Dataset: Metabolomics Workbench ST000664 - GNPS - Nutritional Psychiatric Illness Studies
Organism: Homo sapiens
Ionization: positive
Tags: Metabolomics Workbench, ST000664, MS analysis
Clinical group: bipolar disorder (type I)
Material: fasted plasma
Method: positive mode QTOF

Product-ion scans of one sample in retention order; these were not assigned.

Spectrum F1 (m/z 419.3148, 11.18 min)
data <- data.frame(mz = c(57.072, 59.063, 71.087, 85.101, 116.966, 127.153, 149.023, 174.128, 195.035, 232.976, 275.160, 314.987, 315.004, 358.957, 358.978, 384.315, 419.312),
  intensity = c(51, 48, 145, 68, 12, 224, 526, 15, 253, 35, 132, 50, 60, 21, 64, 122, 1000))

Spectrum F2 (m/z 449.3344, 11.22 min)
data <- data.frame(mz = c(59.063, 116.967, 195.034, 196.036, 253.092, 254.092, 255.087, 414.355, 449.338),
  intensity = c(878, 108, 237, 74, 126, 114, 34, 21, 1000))

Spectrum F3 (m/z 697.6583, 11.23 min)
data <- data.frame(mz = c(59.063, 149.130, 161.134, 175.157, 243.210, 397.381, 398.384, 582.546, 615.497, 697.659),
  intensity = c(146, 28, 23, 31, 22, 773, 1000, 35, 25, 589))

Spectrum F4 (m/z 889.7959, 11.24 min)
data <- data.frame(mz = c(59.063, 195.044, 575.496, 576.497, 576.517, 590.517, 590.542, 590.567, 591.527, 592.533, 601.518, 602.503, 603.533, 604.532, 604.552, 605.536, 606.575, 618.568, 632.565, 804.543, 804.564, 807.595, 807.655, 829.531, 871.867, 872.712, 872.764, 889.788),
  intensity = c(55, 32, 20, 22, 15, 42, 13, 57, 96, 57, 36, 41, 143, 148, 124, 20, 36, 16, 30, 35, 12, 12, 12, 24, 61, 12, 18, 1000))

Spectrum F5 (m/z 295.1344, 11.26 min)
data <- data.frame(mz = c(116.969, 134.979, 195.036, 237.082, 295.135),
  intensity = c(536, 61, 973, 1000, 41))

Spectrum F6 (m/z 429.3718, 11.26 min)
data <- data.frame(mz = c(59.063, 71.088, 109.097, 116.968, 137.097, 137.132, 149.099, 163.113, 165.090, 173.131, 175.112, 177.125, 191.111, 193.056, 195.037, 203.113, 205.119, 219.135, 233.153, 237.078, 268.944, 289.213, 317.244, 371.054, 383.327, 383.349, 401.331, 429.367),
  intensity = c(36, 17, 29, 17, 15, 15, 23, 55, 225, 16, 27, 19, 39, 22, 79, 18, 25, 60, 29, 50, 15, 21, 28, 209, 97, 18, 37, 1000))

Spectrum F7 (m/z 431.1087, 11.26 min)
data <- data.frame(mz = c(116.968, 134.979, 195.036, 237.082, 413.090, 431.106),
  intensity = c(160, 40, 696, 1000, 22, 64))

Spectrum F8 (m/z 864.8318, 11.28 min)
data <- data.frame(mz = c(563.539, 565.552, 577.517, 579.524, 591.567, 593.580, 605.549, 806.539, 806.574, 847.806, 864.825),
  intensity = c(241, 781, 193, 42, 1000, 52, 37, 27, 32, 161, 829))

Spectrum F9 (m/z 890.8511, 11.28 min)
data <- data.frame(mz = c(563.537, 565.557, 575.494, 577.523, 589.552, 591.566, 593.583, 603.534, 605.548, 617.582, 619.600, 645.612, 873.809, 873.834, 890.843),
  intensity = c(29, 31, 46, 21, 127, 878, 265, 118, 40, 334, 52, 54, 65, 53, 1000))

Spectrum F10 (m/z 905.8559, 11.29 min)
data <- data.frame(mz = c(59.063, 577.516, 578.517, 591.575, 603.527, 604.531, 605.546, 606.550, 607.564, 608.567, 631.572, 632.560, 823.678, 870.803, 888.820),
  intensity = c(118, 115, 94, 35, 307, 562, 491, 1000, 30, 58, 74, 175, 68, 37, 61))

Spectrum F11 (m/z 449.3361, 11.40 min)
data <- data.frame(mz = c(59.063, 116.969, 195.037, 196.039, 197.038, 238.999, 254.091, 255.098, 284.969, 373.063, 389.299, 405.030, 432.125, 449.334),
  intensity = c(882, 27, 130, 79, 43, 45, 26, 26, 31, 21, 22, 22, 23, 1000))

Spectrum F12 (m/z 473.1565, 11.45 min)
data <- data.frame(mz = c(116.968, 134.979, 195.035, 237.083, 279.093, 473.159),
  intensity = c(163, 27, 793, 1000, 99, 157))

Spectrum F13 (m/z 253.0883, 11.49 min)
data <- data.frame(mz = c(59.064, 88.938, 114.953, 116.969, 134.979, 152.989, 195.036, 253.089),
  intensity = c(440, 25, 24, 695, 57, 24, 1000, 117))

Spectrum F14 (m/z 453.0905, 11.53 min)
data <- data.frame(mz = c(217.017, 259.065, 453.094),
  intensity = c(339, 1000, 301))

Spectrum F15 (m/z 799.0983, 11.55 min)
data <- data.frame(mz = c(217.018, 393.034, 411.045, 587.062, 605.071, 799.102),
  intensity = c(545, 32, 1000, 35, 275, 154))

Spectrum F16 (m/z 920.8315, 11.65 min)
data <- data.frame(mz = c(367.336, 369.351, 535.468, 621.564, 621.609, 623.573, 647.572, 649.599, 835.656, 903.804, 920.838),
  intensity = c(38, 184, 23, 28, 25, 998, 177, 29, 61, 29, 1000))

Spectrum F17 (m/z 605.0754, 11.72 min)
data <- data.frame(mz = c(217.018, 393.037, 411.046, 605.072),
  intensity = c(1000, 21, 858, 100))

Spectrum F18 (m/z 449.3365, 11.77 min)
data <- data.frame(mz = c(59.063, 116.968, 195.036, 196.037, 197.042, 254.093, 255.096, 255.160, 449.337),
  intensity = c(890, 31, 122, 37, 34, 30, 40, 18, 1000))

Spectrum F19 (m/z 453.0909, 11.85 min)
data <- data.frame(mz = c(217.018, 259.065, 453.093),
  intensity = c(313, 1000, 302))

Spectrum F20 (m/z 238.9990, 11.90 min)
data <- data.frame(mz = c(59.052, 77.041, 80.950, 88.938, 89.059, 98.978, 101.950, 105.034, 114.955, 116.969, 117.972, 118.974, 119.084, 133.085, 134.982, 135.986, 136.984, 152.892, 155.086, 160.988, 163.076, 180.978, 195.038, 196.040, 196.948, 197.041, 222.152, 238.999),
  intensity = c(47, 44, 39, 28, 17, 14, 13, 228, 15, 504, 144, 27, 12, 12, 17, 12, 18, 28, 11, 41, 417, 67, 28, 156, 14, 396, 26, 1000))

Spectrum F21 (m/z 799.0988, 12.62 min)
data <- data.frame(mz = c(217.018, 393.036, 411.045, 587.060, 605.074, 799.104),
  intensity = c(529, 25, 1000, 48, 296, 169))

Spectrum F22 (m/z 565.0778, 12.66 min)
data <- data.frame(mz = c(116.969, 195.036, 268.949, 310.998, 329.006, 353.043, 371.053, 565.080),
  intensity = c(25, 235, 23, 52, 137, 32, 1000, 88))

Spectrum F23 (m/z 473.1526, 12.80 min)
data <- data.frame(mz = c(116.968, 134.979, 195.036, 237.083, 279.093, 473.157),
  intensity = c(153, 30, 813, 1000, 114, 213))

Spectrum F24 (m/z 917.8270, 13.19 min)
data <- data.frame(mz = c(59.063, 612.886, 613.891, 822.480, 832.577, 835.655, 917.821),
  intensity = c(59, 8, 11, 34, 75, 49, 1000))

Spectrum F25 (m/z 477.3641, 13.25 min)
data <- data.frame(mz = c(59.063, 116.967, 133.086, 177.111, 195.034, 217.015, 223.026, 226.983, 241.106, 254.890, 283.118, 283.223, 314.974, 314.992, 345.095, 347.994, 365.104, 372.960, 416.935, 416.977, 417.052, 442.321, 460.274, 477.367),
  intensity = c(625, 34, 20, 38, 252, 125, 34, 13, 26, 18, 38, 114, 20, 30, 52, 32, 32, 55, 46, 58, 173, 95, 127, 1000))

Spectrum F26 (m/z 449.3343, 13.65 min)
data <- data.frame(mz = c(59.063, 116.967, 195.036, 196.041, 197.043, 239.000, 253.092, 254.092, 254.977, 255.093, 272.974, 318.984, 405.029, 449.335),
  intensity = c(861, 28, 139, 29, 27, 28, 21, 18, 23, 65, 26, 22, 20, 1000))

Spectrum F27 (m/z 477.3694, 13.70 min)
data <- data.frame(mz = c(59.063, 116.965, 133.088, 195.037, 217.019, 223.028, 238.999, 241.107, 263.013, 283.225, 314.986, 372.943, 372.961, 391.000, 416.954, 416.987, 417.050, 417.152, 460.266, 460.285, 477.364),
  intensity = c(736, 56, 19, 263, 167, 116, 20, 111, 42, 131, 58, 50, 38, 51, 40, 93, 338, 53, 28, 167, 1000))

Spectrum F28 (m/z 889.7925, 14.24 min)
data <- data.frame(mz = c(59.063, 217.016, 568.218, 589.476, 590.532, 592.533, 618.551, 657.882, 665.766, 681.766, 695.570, 745.461, 782.530, 785.800, 801.957, 804.516, 804.551, 806.565, 807.560, 807.635, 811.837, 824.476, 829.399, 829.828, 830.546, 853.631, 871.665, 889.790),
  intensity = c(52, 7, 11, 11, 21, 23, 12, 16, 12, 8, 37, 41, 55, 13, 13, 16, 145, 18, 22, 13, 9, 9, 9, 14, 18, 9, 14, 1000))

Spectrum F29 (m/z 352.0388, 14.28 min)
data <- data.frame(mz = c(59.063, 146.874, 148.889, 190.940, 195.033, 232.919, 232.983, 234.861, 237.087, 249.004, 250.994, 266.957, 292.019, 293.004, 294.118, 311.010, 311.028, 335.258, 335.276, 352.040),
  intensity = c(50, 181, 287, 25, 49, 25, 1000, 21, 43, 32, 324, 24, 61, 670, 31, 138, 26, 25, 25, 153))

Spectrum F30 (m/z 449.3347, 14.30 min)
data <- data.frame(mz = c(59.063, 116.968, 135.002, 195.035, 196.041, 197.042, 239.003, 253.093, 254.092, 255.094, 272.974, 284.951, 293.003, 300.992, 321.002, 328.982, 344.912, 344.949, 345.007, 363.934, 363.972, 388.970, 389.009, 391.072, 405.020, 412.974, 431.265, 449.335),
  intensity = c(814, 39, 22, 128, 35, 37, 32, 26, 29, 57, 28, 18, 24, 25, 25, 47, 23, 23, 36, 32, 18, 80, 42, 21, 18, 23, 19, 1000))

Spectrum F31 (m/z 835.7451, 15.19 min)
data <- data.frame(mz = c(59.063, 184.072, 445.196, 536.465, 536.484, 550.479, 562.482, 564.498, 652.531, 652.590, 652.618, 715.450, 776.521, 776.589, 835.742),
  intensity = c(87, 80, 34, 37, 24, 59, 22, 76, 17, 204, 47, 192, 38, 371, 1000))

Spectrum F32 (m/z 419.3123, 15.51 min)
data <- data.frame(mz = c(57.074, 59.063, 71.087, 85.103, 116.968, 127.148, 149.024, 167.034, 195.036, 217.020, 232.970, 238.863, 239.003, 275.164, 293.172, 298.939, 299.012, 314.985, 332.991, 333.027, 339.287, 340.941, 358.951, 358.975, 359.024, 384.320, 402.345, 419.311),
  intensity = c(53, 30, 139, 87, 45, 113, 620, 27, 164, 36, 45, 30, 26, 130, 69, 51, 61, 470, 40, 49, 27, 59, 106, 46, 28, 26, 49, 1000))

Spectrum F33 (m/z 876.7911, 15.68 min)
data <- data.frame(mz = c(575.496, 576.497, 577.516, 578.515, 579.521, 603.532, 605.551, 816.825, 859.756, 876.794),
  intensity = c(20, 11, 534, 16, 26, 323, 12, 20, 19, 1000))

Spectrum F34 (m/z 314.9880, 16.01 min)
data <- data.frame(mz = c(59.062, 91.054, 98.980, 105.031, 116.970, 128.958, 149.059, 150.024, 187.117, 194.908, 194.960, 194.991, 217.021, 227.024, 232.991, 242.191, 254.906, 254.978, 255.001, 255.056, 256.964, 272.977, 274.974, 280.240, 284.968, 297.001, 298.248, 314.988),
  intensity = c(76, 50, 58, 30, 47, 20, 106, 21, 32, 57, 122, 24, 17, 44, 186, 45, 70, 130, 144, 148, 303, 106, 77, 19, 49, 40, 120, 1000))

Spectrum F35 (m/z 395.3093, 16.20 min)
data <- data.frame(mz = c(59.063, 98.940, 105.030, 140.986, 187.034, 195.035, 201.044, 219.055, 226.989, 232.984, 233.985, 250.993, 265.998, 269.033, 274.947, 274.961, 290.948, 293.003, 294.009, 308.926, 314.986, 334.981, 335.051, 335.080, 336.052, 350.972, 353.077, 395.307),
  intensity = c(226, 34, 22, 91, 35, 99, 760, 80, 43, 252, 57, 47, 42, 58, 28, 28, 49, 122, 34, 25, 25, 42, 310, 37, 47, 48, 21, 1000))

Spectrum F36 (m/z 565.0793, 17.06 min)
data <- data.frame(mz = c(116.968, 195.036, 268.950, 310.996, 329.007, 353.042, 371.053, 565.078),
  intensity = c(27, 256, 33, 49, 138, 32, 1000, 99))

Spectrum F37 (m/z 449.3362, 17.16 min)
data <- data.frame(mz = c(59.063, 195.037, 196.039, 197.040, 239.005, 253.091, 255.097, 272.970, 361.028, 363.967, 388.924, 388.943, 389.008, 449.336),
  intensity = c(960, 123, 39, 21, 21, 20, 32, 27, 22, 29, 23, 34, 38, 1000))

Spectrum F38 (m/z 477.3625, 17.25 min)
data <- data.frame(mz = c(59.063, 195.035, 217.021, 223.023, 254.890, 259.064, 263.013, 263.030, 263.090, 283.224, 314.918, 314.984, 330.951, 348.003, 356.921, 356.956, 356.996, 372.945, 372.979, 374.932, 395.058, 416.945, 416.981, 417.054, 417.154, 432.980, 460.284, 477.367),
  intensity = c(577, 117, 116, 30, 49, 41, 29, 41, 25, 51, 18, 153, 46, 19, 38, 86, 72, 147, 39, 39, 40, 93, 125, 281, 83, 42, 153, 1000))

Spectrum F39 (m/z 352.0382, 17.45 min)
data <- data.frame(mz = c(59.066, 146.874, 148.890, 166.909, 190.929, 195.034, 208.922, 232.920, 232.982, 250.992, 266.974, 269.006, 291.969, 292.023, 293.003, 311.016, 335.079, 335.167, 352.042),
  intensity = c(21, 167, 242, 25, 28, 102, 24, 50, 1000, 272, 63, 55, 104, 75, 632, 170, 20, 35, 170))

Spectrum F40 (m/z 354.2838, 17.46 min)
data <- data.frame(mz = c(59.052, 87.046, 89.062, 101.098, 103.077, 119.070, 146.876, 148.888, 163.134, 175.133, 186.993, 195.037, 217.011, 232.982, 233.987, 234.981, 237.083, 250.994, 268.999, 290.941, 293.004, 294.006, 295.023, 295.198, 319.261, 337.219, 337.254, 354.281),
  intensity = c(103, 35, 18, 31, 452, 25, 39, 43, 36, 248, 28, 36, 20, 94, 91, 28, 20, 24, 17, 39, 41, 102, 21, 61, 25, 26, 49, 1000))

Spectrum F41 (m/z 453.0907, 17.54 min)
data <- data.frame(mz = c(217.018, 259.065, 453.092),
  intensity = c(308, 1000, 287))

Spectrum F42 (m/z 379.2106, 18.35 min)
data <- data.frame(mz = c(98.976, 149.024, 154.933, 172.943, 196.942, 198.962, 214.953, 216.950, 220.937, 232.964, 256.964, 256.999, 257.965, 258.963, 260.957, 274.976, 275.011, 276.967, 318.939, 318.970, 319.001),
  intensity = c(36, 53, 72, 73, 91, 37, 1000, 64, 20, 113, 350, 128, 54, 403, 37, 78, 82, 75, 26, 24, 74))

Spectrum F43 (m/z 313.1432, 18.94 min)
data <- data.frame(mz = c(59.064, 65.041, 91.056, 149.023, 205.086, 270.916, 271.940, 295.229, 296.200, 313.142),
  intensity = c(21, 28, 786, 1000, 232, 21, 46, 22, 22, 232))
